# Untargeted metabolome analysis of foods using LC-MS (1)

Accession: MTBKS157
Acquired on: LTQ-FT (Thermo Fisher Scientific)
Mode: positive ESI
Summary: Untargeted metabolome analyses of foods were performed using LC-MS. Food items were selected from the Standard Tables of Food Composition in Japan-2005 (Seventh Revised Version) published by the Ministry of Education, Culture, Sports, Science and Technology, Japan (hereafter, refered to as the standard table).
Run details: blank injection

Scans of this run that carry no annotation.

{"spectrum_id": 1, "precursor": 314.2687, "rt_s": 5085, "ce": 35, "peak_mz": [228.0642, 250.1060, 268.1909, 283.0171, 286.2023, 296.0804, 297.2249, 305.7465], "abundance": [2, 2, 3, 3, 2, 32, 100, 7]}

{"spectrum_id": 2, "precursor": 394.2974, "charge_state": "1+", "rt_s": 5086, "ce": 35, "peak_mz": [200.0812, 221.0427, 271.1247, 323.2470, 336.2820, 341.3157, 345.4056, 358.4427, 365.3469, 366.3337, 372.1357, 376.1649, 377.3117, 385.4363], "abundance": [10, 10, 27, 8, 9, 100, 10, 9, 8, 5, 7, 56, 36, 14]}

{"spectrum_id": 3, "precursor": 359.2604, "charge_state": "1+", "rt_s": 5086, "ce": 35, "peak_mz": [187.0445, 251.1835, 265.2177, 328.1047, 341.2304, 342.0316], "abundance": [3, 16, 18, 4, 100, 4]}

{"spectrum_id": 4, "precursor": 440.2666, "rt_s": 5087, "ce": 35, "peak_mz": [141.0850, 198.2395, 203.0855, 221.2039, 277.3325, 281.1989, 333.3260, 346.3936, 353.2782, 386.7739, 404.1450, 404.8831, 422.1576, 423.3739], "abundance": [9, 7, 13, 9, 11, 19, 8, 11, 36, 12, 18, 18, 100, 15]}

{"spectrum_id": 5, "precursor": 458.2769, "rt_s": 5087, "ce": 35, "peak_mz": [199.2337, 220.9217, 273.1934, 369.3606, 389.2266, 395.3409, 401.2814, 409.3910, 412.1289, 417.1372, 423.0246, 427.3207, 440.1474, 440.9569], "abundance": [13, 12, 23, 18, 13, 17, 18, 34, 43, 16, 32, 15, 100, 49]}

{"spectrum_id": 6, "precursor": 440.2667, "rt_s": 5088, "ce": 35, "peak_mz": [187.1899, 217.2118, 264.8929, 270.8930, 297.1887, 345.3977, 377.3195, 394.1925, 404.3030, 408.2277, 416.0973, 421.4299, 422.2589, 423.3452], "abundance": [20, 23, 30, 26, 61, 21, 21, 25, 63, 38, 45, 41, 100, 36]}

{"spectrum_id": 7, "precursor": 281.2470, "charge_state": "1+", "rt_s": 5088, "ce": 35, "peak_mz": [122.9385, 148.9915, 155.0522, 169.0352, 183.0823, 188.9684, 197.0809, 199.0403, 211.1181, 239.2737, 245.2000, 251.1817, 253.1428, 263.1619], "abundance": [5, 9, 6, 8, 6, 6, 5, 6, 8, 15, 74, 4, 5, 100]}

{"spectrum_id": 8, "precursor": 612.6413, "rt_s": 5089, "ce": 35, "peak_mz": [237.1055, 283.1611, 309.1465, 349.2477, 368.0433, 416.1177, 522.0963, 545.0996, 571.2874, 577.6730, 594.4020, 595.3202, 597.3555, 604.0803], "abundance": [17, 26, 21, 15, 20, 17, 27, 19, 31, 42, 100, 72, 16, 15]}

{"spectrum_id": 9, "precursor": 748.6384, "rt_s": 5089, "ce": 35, "peak_mz": [330.3882, 351.2732, 370.9454, 391.2072, 399.2104, 493.3307, 511.5443, 544.1995, 569.3529, 646.8021, 667.1418, 690.9697, 712.5252, 730.5087], "abundance": [16, 17, 21, 34, 33, 15, 18, 32, 9, 7, 14, 20, 22, 100]}

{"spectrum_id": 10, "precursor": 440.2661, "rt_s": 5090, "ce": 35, "peak_mz": [135.1768, 231.2226, 267.0468, 342.3073, 351.2835, 353.2076, 382.0563, 386.9773, 405.0250, 421.2594, 422.2004, 423.0865, 430.5214, 431.4467], "abundance": [25, 23, 19, 23, 26, 20, 28, 21, 26, 58, 100, 23, 29, 21]}

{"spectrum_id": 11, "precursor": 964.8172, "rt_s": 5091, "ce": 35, "peak_mz": [496.0598, 556.2874, 562.1466, 698.6797, 700.3671, 711.2910, 760.1740, 818.5009, 895.4269, 918.6848], "abundance": [17, 100, 69, 17, 66, 32, 25, 44, 17, 31]}

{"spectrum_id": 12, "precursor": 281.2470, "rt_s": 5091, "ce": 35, "peak_mz": [95.0378, 133.0072, 135.1438, 140.9366, 149.0732, 161.1528, 192.0797, 199.0942, 211.1965, 223.2226, 239.2314, 241.0523, 245.2625, 263.2206], "abundance": [9, 7, 6, 9, 11, 7, 7, 6, 7, 11, 20, 12, 100, 78]}

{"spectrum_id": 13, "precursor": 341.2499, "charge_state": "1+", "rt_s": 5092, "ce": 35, "peak_mz": [249.2351, 273.0509, 301.1603, 307.2417, 311.9858, 325.2101, 326.0708], "abundance": [3, 2, 3, 5, 5, 100, 3]}

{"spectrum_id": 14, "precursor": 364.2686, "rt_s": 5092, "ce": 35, "peak_mz": [104.9100, 151.1454, 192.9247, 223.1593, 237.1424, 248.1521, 301.1082, 305.3137, 310.9616, 319.0307, 319.7339, 329.0728, 346.1867, 355.3860], "abundance": [15, 33, 20, 12, 15, 15, 18, 14, 10, 22, 26, 15, 100, 13]}

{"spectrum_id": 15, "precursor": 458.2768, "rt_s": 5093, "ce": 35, "peak_mz": [210.9540, 239.9684, 327.4018, 366.3187, 391.2383, 409.1546, 412.3328, 414.3507, 417.0534, 422.1808, 423.1783, 439.2572, 440.1328, 441.0206], "abundance": [15, 19, 26, 29, 44, 16, 100, 27, 16, 24, 20, 23, 88, 66]}

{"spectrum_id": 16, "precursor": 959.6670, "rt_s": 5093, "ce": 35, "peak_mz": [599.5270, 602.7231, 656.0644, 759.8746, 849.1238, 911.0585, 912.6379, 918.6083, 929.1564, 941.3271, 950.0180], "abundance": [11, 23, 100, 32, 48, 10, 37, 71, 51, 6, 71]}

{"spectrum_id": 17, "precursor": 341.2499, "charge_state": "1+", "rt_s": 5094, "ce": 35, "peak_mz": [135.1766, 146.8609, 149.1683, 173.0162, 231.1119, 247.3064, 323.2144], "abundance": [2, 2, 3, 3, 7, 9, 100]}

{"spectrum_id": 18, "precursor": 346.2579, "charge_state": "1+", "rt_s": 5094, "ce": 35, "peak_mz": [153.0454, 156.9274, 183.0699, 211.0406, 268.8663, 275.3298, 279.2959, 296.8255, 310.0720, 310.9532, 315.1875, 323.8533, 328.0557, 329.0521], "abundance": [8, 11, 10, 21, 9, 23, 35, 15, 12, 18, 11, 13, 77, 100]}

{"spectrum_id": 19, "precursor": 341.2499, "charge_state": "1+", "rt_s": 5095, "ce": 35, "peak_mz": [273.3120, 301.2654, 307.2957, 325.1951], "abundance": [3, 5, 10, 100]}

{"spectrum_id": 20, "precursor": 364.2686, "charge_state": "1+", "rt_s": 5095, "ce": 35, "peak_mz": [139.1104, 156.8562, 203.0742, 250.2991, 279.0992, 292.2479, 294.3444, 307.0429, 307.9320, 336.3560, 343.0739, 344.8643, 346.1754, 347.1049], "abundance": [19, 18, 31, 25, 19, 33, 26, 24, 18, 40, 29, 25, 100, 63]}

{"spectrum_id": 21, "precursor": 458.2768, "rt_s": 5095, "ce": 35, "peak_mz": [260.0013, 307.0336, 314.1623, 351.0795, 395.3710, 409.3954, 411.7861, 417.0595, 419.2212, 422.4115, 427.1577, 439.5398, 440.6520, 441.5347], "abundance": [13, 24, 24, 46, 11, 16, 17, 25, 11, 33, 24, 100, 79, 16]}

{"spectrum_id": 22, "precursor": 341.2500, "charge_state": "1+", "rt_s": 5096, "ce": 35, "peak_mz": [135.0583, 186.9448, 231.1428, 245.2450, 247.2641, 305.2275, 323.2676], "abundance": [3, 3, 4, 2, 6, 3, 100]}

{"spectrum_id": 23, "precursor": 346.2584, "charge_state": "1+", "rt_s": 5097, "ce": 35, "peak_mz": [127.0236, 153.0691, 164.9506, 210.9868, 253.0644, 275.1741, 279.2257, 293.2610, 297.0352, 310.2138, 311.1213, 315.0851, 328.2549, 329.0427], "abundance": [11, 17, 12, 20, 17, 27, 36, 24, 16, 41, 28, 34, 100, 56]}

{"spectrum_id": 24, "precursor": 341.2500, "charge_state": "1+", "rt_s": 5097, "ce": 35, "peak_mz": [151.0075, 294.2179, 325.1932], "abundance": [2, 2, 100]}

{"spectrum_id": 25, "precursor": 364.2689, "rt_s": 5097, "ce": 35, "peak_mz": [203.0758, 221.1043, 235.1444, 237.1562, 261.0270, 272.1215, 282.0865, 318.1187, 319.9082, 327.7040, 346.1805, 347.0697, 355.0698, 355.9995], "abundance": [19, 13, 12, 17, 12, 12, 13, 20, 46, 14, 100, 60, 19, 15]}

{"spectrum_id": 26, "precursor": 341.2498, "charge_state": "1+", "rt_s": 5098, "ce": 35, "peak_mz": [135.0306, 231.0504, 245.2511, 247.1544, 299.2084, 305.1865, 323.2596], "abundance": [4, 7, 2, 8, 3, 2, 100]}

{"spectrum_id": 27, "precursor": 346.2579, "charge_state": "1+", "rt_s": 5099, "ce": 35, "peak_mz": [195.2170, 227.1316, 235.1983, 251.1872, 253.1861, 261.2209, 269.1682, 293.0876, 296.8716, 300.2238, 310.3353, 311.1267, 328.0225, 328.9850], "abundance": [12, 8, 12, 13, 10, 12, 17, 22, 18, 9, 23, 16, 100, 32]}

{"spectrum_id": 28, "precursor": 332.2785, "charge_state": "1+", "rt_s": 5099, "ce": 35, "peak_mz": [133.0477, 169.0943, 203.0602, 206.1747, 209.2620, 224.8926, 253.2195, 265.3013, 273.2637, 279.1091, 279.7516, 296.7788, 314.1588, 314.9261], "abundance": [21, 19, 32, 16, 25, 17, 22, 18, 31, 36, 15, 19, 81, 100]}

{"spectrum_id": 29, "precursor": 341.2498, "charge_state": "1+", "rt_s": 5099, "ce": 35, "peak_mz": [106.9745, 134.9946, 232.2079, 247.2772, 271.2814, 293.1842, 311.0810, 324.3904, 325.2097], "abundance": [4, 2, 5, 3, 2, 13, 10, 100, 3]}

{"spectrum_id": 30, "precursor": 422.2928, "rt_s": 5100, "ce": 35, "peak_mz": [135.0050, 172.9906, 281.2293, 285.2173, 355.2349, 357.3219, 360.1503, 366.3454, 372.0434, 373.1981, 385.9117, 386.9982, 403.9964, 405.0604], "abundance": [28, 27, 22, 18, 98, 25, 20, 24, 28, 41, 19, 35, 82, 100]}

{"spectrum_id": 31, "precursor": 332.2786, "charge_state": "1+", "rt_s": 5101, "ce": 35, "peak_mz": [160.9922, 221.2406, 223.2765, 225.0372, 231.0436, 239.2763, 248.8568, 253.2643, 279.2912, 283.3021, 290.8333, 297.2190, 302.2971, 313.6584], "abundance": [29, 57, 36, 33, 56, 31, 31, 53, 100, 29, 39, 65, 35, 99]}

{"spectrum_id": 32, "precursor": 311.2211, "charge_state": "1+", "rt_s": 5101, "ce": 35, "peak_mz": [197.0595, 225.1842, 253.0765, 265.2273, 267.3209, 275.1921, 283.2033, 293.1031], "abundance": [3, 2, 7, 5, 2, 11, 3, 100]}

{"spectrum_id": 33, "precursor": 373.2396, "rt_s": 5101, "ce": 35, "peak_mz": [160.9935, 171.0435, 173.0419, 239.1970, 265.3049, 281.2496, 311.3257, 327.1089, 337.3704, 338.9617, 341.3875, 355.1678, 356.1576, 363.8776], "abundance": [21, 8, 8, 10, 11, 35, 10, 6, 8, 10, 6, 100, 9, 12]}

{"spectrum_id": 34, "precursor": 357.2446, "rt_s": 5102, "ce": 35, "peak_mz": [257.2380, 272.8672, 321.2679, 325.2623, 339.2869], "abundance": [2, 2, 5, 2, 100]}

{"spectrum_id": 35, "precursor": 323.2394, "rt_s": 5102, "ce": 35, "peak_mz": [134.8429, 141.0714, 143.1584, 151.1835, 157.0603, 166.9792, 203.2120, 206.1391, 206.9828, 253.1516, 263.3124, 265.2180, 268.2336, 305.3015], "abundance": [32, 60, 34, 25, 30, 28, 32, 33, 52, 29, 44, 39, 61, 100]}

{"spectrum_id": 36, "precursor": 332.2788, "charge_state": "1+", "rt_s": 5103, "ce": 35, "peak_mz": [136.8836, 138.8896, 147.1219, 149.0094, 159.1963, 212.9763, 234.7939, 279.2412, 283.2897, 285.7337, 291.1080, 296.9628, 300.1211, 314.9211], "abundance": [27, 10, 10, 10, 14, 28, 14, 41, 26, 18, 33, 52, 11, 100]}

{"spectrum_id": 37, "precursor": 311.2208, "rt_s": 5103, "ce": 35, "peak_mz": [181.1559, 183.1766, 197.1336, 198.9849, 211.2137, 214.9511, 235.1198, 253.1523, 257.0211, 267.0316, 275.2302, 293.2427], "abundance": [4, 2, 4, 4, 6, 3, 2, 4, 2, 2, 11, 100]}

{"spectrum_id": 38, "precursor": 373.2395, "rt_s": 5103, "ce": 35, "peak_mz": [161.1386, 211.0890, 236.2981, 265.2596, 279.2681, 281.2563, 297.9289, 311.3099, 315.0708, 337.3371, 342.2943, 355.2538, 356.3897, 363.3556], "abundance": [4, 8, 4, 4, 10, 21, 6, 5, 4, 7, 4, 100, 9, 4]}

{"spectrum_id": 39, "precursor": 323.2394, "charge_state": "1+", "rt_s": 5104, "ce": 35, "peak_mz": [141.1494, 143.1005, 149.0724, 165.1392, 183.0729, 237.1541, 239.0928, 249.0411, 253.2462, 265.3239, 279.2901, 281.2788, 305.2641, 308.2889], "abundance": [18, 38, 31, 19, 21, 22, 24, 36, 18, 25, 20, 16, 100, 94]}

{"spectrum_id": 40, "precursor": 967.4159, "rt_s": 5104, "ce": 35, "peak_mz": [416.1630, 526.1242, 606.4597, 697.5308, 713.7236, 750.7388, 781.7596, 816.9911, 852.8416, 887.6890, 935.1439, 940.8779, 949.2747], "abundance": [12, 32, 34, 8, 27, 11, 10, 28, 100, 34, 29, 7, 31]}

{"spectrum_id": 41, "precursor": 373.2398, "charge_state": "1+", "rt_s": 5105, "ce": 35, "peak_mz": [161.0062, 171.1838, 173.0867, 225.2517, 265.2968, 279.1927, 281.2919, 286.2887, 323.9829, 326.9504, 332.2250, 336.7638, 354.3587, 355.2742], "abundance": [14, 4, 5, 4, 11, 13, 9, 6, 4, 4, 6, 5, 5, 100]}

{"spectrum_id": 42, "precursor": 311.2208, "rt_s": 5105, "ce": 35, "peak_mz": [154.8846, 186.9509, 209.1201, 211.1174, 253.2563, 265.1670, 267.0352, 269.3185, 275.2800, 293.2556], "abundance": [2, 2, 5, 3, 5, 3, 3, 2, 22, 100]}

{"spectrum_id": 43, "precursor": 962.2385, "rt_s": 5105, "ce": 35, "peak_mz": [256.2028, 408.8961, 459.4598, 675.0110, 691.6462, 802.2534, 873.1194, 925.5952, 944.5640], "abundance": [23, 48, 23, 86, 30, 100, 18, 57, 19]}

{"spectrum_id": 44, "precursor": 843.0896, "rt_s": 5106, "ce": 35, "peak_mz": [647.8826, 659.7446, 670.0709, 689.6666, 773.2439, 778.3279, 797.9943, 805.7441, 807.1420, 824.5825, 825.5093], "abundance": [100, 7, 6, 10, 68, 10, 8, 48, 34, 11, 23]}

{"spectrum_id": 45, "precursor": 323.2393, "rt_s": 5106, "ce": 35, "peak_mz": [128.9731, 143.0719, 152.9265, 181.2347, 241.1784, 245.2064, 263.2919, 267.1906, 279.1818, 287.3279, 295.0824, 305.1448, 306.2190, 308.2025], "abundance": [36, 36, 38, 42, 34, 38, 86, 96, 41, 100, 57, 82, 32, 90]}

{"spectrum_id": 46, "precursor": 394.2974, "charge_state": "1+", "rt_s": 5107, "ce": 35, "peak_mz": [131.0636, 219.2453, 240.2553, 247.0828, 271.1748, 311.1446, 335.1799, 341.2363, 348.1261, 356.8516, 359.1856, 376.2531, 377.3965, 385.9006], "abundance": [6, 5, 10, 6, 12, 5, 9, 100, 9, 8, 8, 29, 20, 6]}

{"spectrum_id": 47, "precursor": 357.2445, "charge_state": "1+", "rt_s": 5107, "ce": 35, "peak_mz": [186.9600, 233.2334, 265.0338, 291.0092, 341.2876], "abundance": [3, 3, 7, 3, 100]}

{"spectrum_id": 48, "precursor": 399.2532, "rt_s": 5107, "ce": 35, "peak_mz": [240.0399, 241.1961, 255.0640, 257.1673, 269.2471, 273.1835, 283.3156, 285.2796, 297.2730, 311.2690, 325.3061, 337.8374, 339.3116, 381.3727], "abundance": [10, 9, 11, 9, 8, 9, 13, 19, 25, 61, 13, 9, 11, 100]}

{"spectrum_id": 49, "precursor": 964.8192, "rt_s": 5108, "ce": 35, "peak_mz": [589.2782, 619.3107, 864.4650, 929.1649, 933.7372, 935.2846, 946.3111], "abundance": [33, 28, 98, 79, 89, 100, 20]}

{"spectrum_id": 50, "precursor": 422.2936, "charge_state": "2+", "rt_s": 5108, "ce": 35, "peak_mz": [163.1871, 170.9532, 197.0986, 247.5285, 252.6639, 309.3401, 339.3177, 369.4825, 373.1317, 376.5312, 386.9151, 391.0151, 394.1432, 404.0522], "abundance": [52, 25, 20, 27, 30, 24, 96, 20, 35, 22, 100, 18, 27, 33]}

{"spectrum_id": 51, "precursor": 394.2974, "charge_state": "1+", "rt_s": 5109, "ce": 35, "peak_mz": [174.1200, 185.2092, 215.1521, 227.2874, 275.0588, 285.2120, 327.3619, 341.3489, 345.1813, 350.1021, 351.1363, 353.3730, 376.3757, 377.3538], "abundance": [10, 8, 13, 6, 5, 5, 8, 100, 6, 12, 7, 5, 33, 39]}

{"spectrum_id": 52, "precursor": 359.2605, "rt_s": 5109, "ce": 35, "peak_mz": [247.1792, 251.1584, 323.1598, 341.2090], "abundance": [3, 14, 2, 100]}

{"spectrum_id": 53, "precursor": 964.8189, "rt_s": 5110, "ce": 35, "peak_mz": [407.3627, 470.1288, 533.2814, 701.2538, 918.3245, 946.8831], "abundance": [11, 57, 16, 22, 100, 84]}

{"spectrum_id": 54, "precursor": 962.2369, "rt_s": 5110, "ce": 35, "peak_mz": [505.9026, 619.9731, 663.0326, 696.4713, 741.4724, 884.6778, 945.3570, 960.1348], "abundance": [21, 23, 100, 52, 64, 18, 54, 23]}

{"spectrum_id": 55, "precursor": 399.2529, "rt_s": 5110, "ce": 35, "peak_mz": [255.0870, 255.8727, 269.1788, 277.2746, 283.0312, 297.3109, 299.2453, 311.2674, 313.2197, 325.3708, 327.3664, 339.2579, 363.1976, 381.2771], "abundance": [10, 8, 20, 8, 32, 16, 9, 53, 10, 13, 7, 7, 7, 100]}

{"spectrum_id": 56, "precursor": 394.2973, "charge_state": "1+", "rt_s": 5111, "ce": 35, "peak_mz": [271.2534, 323.3104, 335.1247, 341.3634, 350.1872, 358.7504, 362.9747, 376.0618, 377.4323], "abundance": [30, 61, 36, 100, 48, 12, 19, 50, 28]}

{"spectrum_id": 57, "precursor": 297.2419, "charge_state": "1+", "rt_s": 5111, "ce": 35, "peak_mz": [139.0812, 153.0673, 197.0616, 224.9576, 237.2120, 239.2009, 243.2451, 251.2985, 261.2500, 279.1707], "abundance": [2, 2, 5, 2, 2, 11, 2, 4, 6, 100]}

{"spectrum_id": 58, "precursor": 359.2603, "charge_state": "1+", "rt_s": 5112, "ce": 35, "peak_mz": [204.9444, 247.2742, 251.2464, 265.3068, 310.2667, 323.3177, 328.0007, 341.2939], "abundance": [3, 2, 27, 8, 2, 3, 3, 100]}

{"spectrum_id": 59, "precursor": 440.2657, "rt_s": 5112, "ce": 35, "peak_mz": [259.2440, 277.1902, 297.1710, 339.3812, 340.0251, 346.3520, 349.3058, 380.3211, 387.0184, 391.3983, 399.1569, 405.1670, 410.1595, 421.8954], "abundance": [14, 21, 13, 13, 19, 13, 19, 24, 40, 28, 28, 24, 15, 100]}

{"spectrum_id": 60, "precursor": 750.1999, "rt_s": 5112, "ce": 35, "peak_mz": [287.0846, 337.2501, 374.1318, 412.2615, 463.5451, 529.3329, 535.6136, 654.3682, 663.5463, 678.7950, 696.6871, 711.7861, 713.5289, 731.5826], "abundance": [36, 41, 93, 21, 51, 57, 48, 41, 25, 100, 49, 20, 56, 57]}

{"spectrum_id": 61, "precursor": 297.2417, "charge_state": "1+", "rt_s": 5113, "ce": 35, "peak_mz": [169.0856, 197.0607, 211.0668, 237.2056, 239.1426, 251.2064, 261.2260, 279.1858], "abundance": [2, 6, 2, 2, 11, 3, 3, 100]}

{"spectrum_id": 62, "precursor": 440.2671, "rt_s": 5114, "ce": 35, "peak_mz": [215.0445, 226.0217, 260.9835, 277.2231, 281.1937, 322.3416, 385.7024, 386.8997, 394.6744, 399.1466, 405.3293, 422.2847, 423.4714, 431.9298], "abundance": [14, 15, 18, 24, 15, 15, 17, 17, 39, 14, 16, 100, 19, 30]}

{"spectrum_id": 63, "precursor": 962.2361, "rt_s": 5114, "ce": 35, "peak_mz": [591.1846, 617.3724, 653.4187, 732.8779, 793.5861, 859.3004, 898.6722, 900.6141, 926.4127, 943.6428, 953.1653], "abundance": [17, 65, 33, 34, 78, 35, 39, 100, 80, 95, 69]}

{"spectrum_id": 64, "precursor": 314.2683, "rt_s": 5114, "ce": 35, "peak_mz": [254.9747, 265.0058, 279.1939, 283.3229, 292.8126, 296.3088, 297.2274, 304.9959], "abundance": [3, 4, 9, 6, 3, 27, 100, 3]}

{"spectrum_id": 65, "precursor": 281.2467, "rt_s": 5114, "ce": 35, "peak_mz": [132.9700, 141.0452, 146.8897, 163.1892, 183.0256, 203.1046, 205.0431, 223.1294, 235.2283, 237.0812, 239.2595, 245.2749, 260.8716, 263.2202], "abundance": [7, 6, 10, 8, 7, 7, 8, 11, 7, 6, 16, 94, 10, 100]}

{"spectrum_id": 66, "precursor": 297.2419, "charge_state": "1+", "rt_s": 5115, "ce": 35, "peak_mz": [185.1436, 197.0887, 225.1166, 237.1714, 239.0319, 279.2301], "abundance": [2, 2, 3, 4, 5, 100]}

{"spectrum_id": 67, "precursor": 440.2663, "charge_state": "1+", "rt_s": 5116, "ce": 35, "peak_mz": [155.1768, 167.0605, 259.0823, 263.0407, 281.3305, 334.2071, 353.2787, 370.3234, 373.4126, 386.8178, 404.8158, 422.1469, 423.2297, 425.2462], "abundance": [8, 15, 9, 8, 8, 10, 14, 10, 13, 17, 25, 100, 10, 12]}

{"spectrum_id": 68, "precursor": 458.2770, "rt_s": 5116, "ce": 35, "peak_mz": [237.2180, 245.9045, 337.3678, 367.3134, 373.2257, 394.3978, 409.0377, 412.3487, 417.1100, 426.3444, 427.0677, 439.1801, 440.2191, 441.1830], "abundance": [15, 8, 17, 18, 12, 9, 30, 43, 33, 12, 20, 13, 100, 23]}

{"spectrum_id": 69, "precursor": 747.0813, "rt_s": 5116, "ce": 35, "peak_mz": [404.3059, 415.2954, 416.3951, 440.2178, 464.4694, 483.4233, 504.4287, 537.1629, 546.7314, 563.2221, 646.3380, 658.7227, 710.4921, 714.4379], "abundance": [82, 52, 61, 82, 94, 89, 56, 63, 58, 100, 50, 44, 45, 69]}

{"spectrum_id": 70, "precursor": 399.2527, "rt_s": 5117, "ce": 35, "peak_mz": [227.2423, 228.2355, 255.0170, 268.2244, 270.1180, 271.2896, 283.2084, 297.2117, 311.3253, 325.2445, 328.8350, 363.3177, 371.3236, 381.3660], "abundance": [20, 9, 20, 11, 11, 14, 11, 28, 32, 14, 17, 15, 8, 100]}

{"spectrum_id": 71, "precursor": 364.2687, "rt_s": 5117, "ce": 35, "peak_mz": [113.0791, 121.0121, 132.8874, 138.9494, 146.1104, 253.3204, 269.1351, 323.1439, 328.9737, 333.3618, 341.2522, 346.0703, 347.1945, 354.9980], "abundance": [15, 14, 24, 18, 13, 20, 17, 27, 23, 33, 19, 100, 22, 20]}

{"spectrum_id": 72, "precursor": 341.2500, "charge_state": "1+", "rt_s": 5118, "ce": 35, "peak_mz": [247.2300, 249.2362, 293.9327, 307.2267, 324.6691, 325.2948], "abundance": [4, 4, 3, 7, 14, 100]}

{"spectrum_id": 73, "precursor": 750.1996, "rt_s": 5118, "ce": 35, "peak_mz": [275.9400, 315.0812, 433.9091, 505.4518, 603.8107, 611.4256, 639.4338, 659.4349, 676.5972, 691.9793, 697.5684, 703.5214, 712.7629, 732.6688], "abundance": [55, 25, 24, 24, 43, 100, 28, 34, 30, 47, 19, 55, 20, 69]}

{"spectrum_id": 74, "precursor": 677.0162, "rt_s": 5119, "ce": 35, "peak_mz": [410.4424, 454.9833, 456.4854, 463.1115, 485.2842, 493.4651, 511.0839, 592.6795, 631.2877, 641.3364, 644.6332, 658.1178, 658.9774, 667.3345], "abundance": [29, 33, 100, 28, 67, 18, 31, 16, 16, 84, 27, 23, 94, 52]}

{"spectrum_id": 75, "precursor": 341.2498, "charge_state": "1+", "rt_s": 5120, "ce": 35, "peak_mz": [135.0284, 156.9691, 187.0039, 231.0817, 245.1345, 247.1860, 259.0927, 305.3372, 323.3421], "abundance": [2, 2, 2, 4, 3, 4, 2, 2, 100]}

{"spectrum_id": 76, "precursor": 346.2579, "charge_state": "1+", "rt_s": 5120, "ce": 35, "peak_mz": [152.9169, 162.9824, 168.9760, 191.0375, 193.1468, 211.1060, 216.8350, 228.8812, 248.0667, 251.0586, 272.3354, 310.9310, 328.1544, 329.2242], "abundance": [16, 42, 19, 39, 35, 15, 23, 25, 30, 25, 65, 100, 100, 88]}

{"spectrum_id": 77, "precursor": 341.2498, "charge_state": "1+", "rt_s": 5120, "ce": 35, "peak_mz": [160.8618, 247.2970, 301.1261, 307.3835, 325.2104, 325.9255], "abundance": [2, 5, 3, 6, 100, 2]}

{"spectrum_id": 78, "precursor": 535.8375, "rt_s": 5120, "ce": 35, "peak_mz": [294.9539, 339.0664, 341.2988, 354.3442, 441.9634, 450.2221, 456.2899, 467.6790, 472.2003, 484.1637, 494.9150, 499.3002, 517.4018, 518.3031], "abundance": [15, 19, 23, 15, 33, 31, 24, 19, 37, 38, 23, 48, 79, 100]}

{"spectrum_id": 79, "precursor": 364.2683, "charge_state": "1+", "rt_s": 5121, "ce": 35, "peak_mz": [107.0939, 224.0094, 233.0038, 264.0266, 266.0295, 276.9967, 323.1569, 328.2006, 329.0814, 332.9341, 335.7291, 346.1895, 347.2312, 355.3268], "abundance": [18, 12, 13, 23, 14, 14, 24, 27, 36, 19, 20, 100, 29, 32]}

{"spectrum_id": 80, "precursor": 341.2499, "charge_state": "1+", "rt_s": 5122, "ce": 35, "peak_mz": [121.0042, 134.9407, 231.1783, 247.2576, 299.3593, 305.2586, 323.2732], "abundance": [3, 2, 2, 5, 3, 4, 100]}

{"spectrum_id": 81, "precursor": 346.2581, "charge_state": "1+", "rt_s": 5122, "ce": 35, "peak_mz": [163.0640, 185.1507, 214.1801, 223.1587, 235.2271, 275.0723, 293.2547, 310.1740, 310.9172, 315.0785, 326.6749, 328.2945, 329.1006, 331.3446], "abundance": [7, 12, 10, 7, 16, 22, 27, 29, 25, 8, 8, 100, 71, 6]}

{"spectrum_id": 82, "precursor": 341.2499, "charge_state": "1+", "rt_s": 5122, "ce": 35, "peak_mz": [307.3012, 325.2178], "abundance": [6, 100]}

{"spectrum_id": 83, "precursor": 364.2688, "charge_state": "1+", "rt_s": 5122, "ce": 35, "peak_mz": [127.0184, 152.0756, 175.1259, 189.1670, 224.9729, 235.2845, 296.8734, 301.2695, 315.0868, 329.1001, 333.1261, 345.9828, 347.3532, 355.3654], "abundance": [33, 18, 46, 21, 23, 21, 32, 28, 35, 31, 51, 100, 75, 48]}

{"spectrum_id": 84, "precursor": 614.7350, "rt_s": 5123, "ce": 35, "peak_mz": [357.2527, 420.1281, 446.6586, 453.3228, 480.4671, 568.8103, 573.1442, 578.9285, 583.4929, 588.3008, 596.5633, 597.5174, 600.6794, 605.7658], "abundance": [20, 18, 21, 23, 47, 21, 69, 19, 28, 28, 17, 100, 19, 40]}

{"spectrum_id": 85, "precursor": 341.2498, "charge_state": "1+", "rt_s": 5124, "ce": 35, "peak_mz": [135.0385, 305.3237, 323.3406], "abundance": [3, 2, 100]}

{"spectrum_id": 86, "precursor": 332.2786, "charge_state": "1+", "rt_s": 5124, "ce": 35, "peak_mz": [126.9790, 148.9655, 151.1622, 169.0630, 237.2153, 241.2556, 273.3111, 276.1716, 279.3125, 282.8687, 301.0753, 304.0029, 314.0930, 315.2415], "abundance": [8, 16, 11, 11, 11, 21, 13, 21, 62, 40, 15, 9, 100, 17]}

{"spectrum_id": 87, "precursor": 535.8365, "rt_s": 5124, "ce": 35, "peak_mz": [286.9525, 290.1965, 364.4103, 383.0828, 447.3177, 475.4185, 477.3862, 499.1544, 503.1469, 504.3393, 507.4185, 515.0144, 517.6320, 518.5872], "abundance": [18, 51, 17, 20, 16, 15, 20, 16, 27, 19, 22, 48, 100, 26]}

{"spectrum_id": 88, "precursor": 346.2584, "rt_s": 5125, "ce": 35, "peak_mz": [178.9267, 211.0823, 223.1862, 240.8239, 251.3143, 269.1541, 279.0195, 293.3268, 294.9629, 297.2230, 309.6803, 315.2379, 328.1517, 329.0948], "abundance": [10, 12, 11, 10, 20, 10, 52, 41, 13, 12, 12, 20, 78, 100]}

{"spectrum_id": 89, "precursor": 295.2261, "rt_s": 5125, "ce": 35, "peak_mz": [109.0453, 149.1641, 177.1131, 191.1791, 197.0503, 201.1475, 219.2592, 235.1788, 237.0334, 239.2582, 249.0416, 259.2618, 277.1703, 278.1635], "abundance": [3, 4, 5, 5, 5, 4, 5, 4, 6, 3, 3, 9, 100, 3]}

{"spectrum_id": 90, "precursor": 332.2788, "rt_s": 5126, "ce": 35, "peak_mz": [169.0114, 176.7959, 197.2037, 213.0797, 221.1702, 237.2452, 276.1720, 279.3433, 283.1320, 290.9692, 314.2044, 315.2421, 316.3946, 318.3329], "abundance": [8, 21, 10, 16, 8, 27, 43, 100, 10, 15, 41, 62, 7, 8]}

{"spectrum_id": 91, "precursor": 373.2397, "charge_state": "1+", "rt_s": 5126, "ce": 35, "peak_mz": [161.0207, 171.1747, 187.2169, 196.8846, 227.1612, 237.1670, 251.2453, 279.3024, 281.2963, 327.2018, 328.0902, 337.2174, 355.2010, 356.1076], "abundance": [27, 5, 7, 6, 5, 6, 7, 14, 30, 9, 5, 7, 100, 5]}
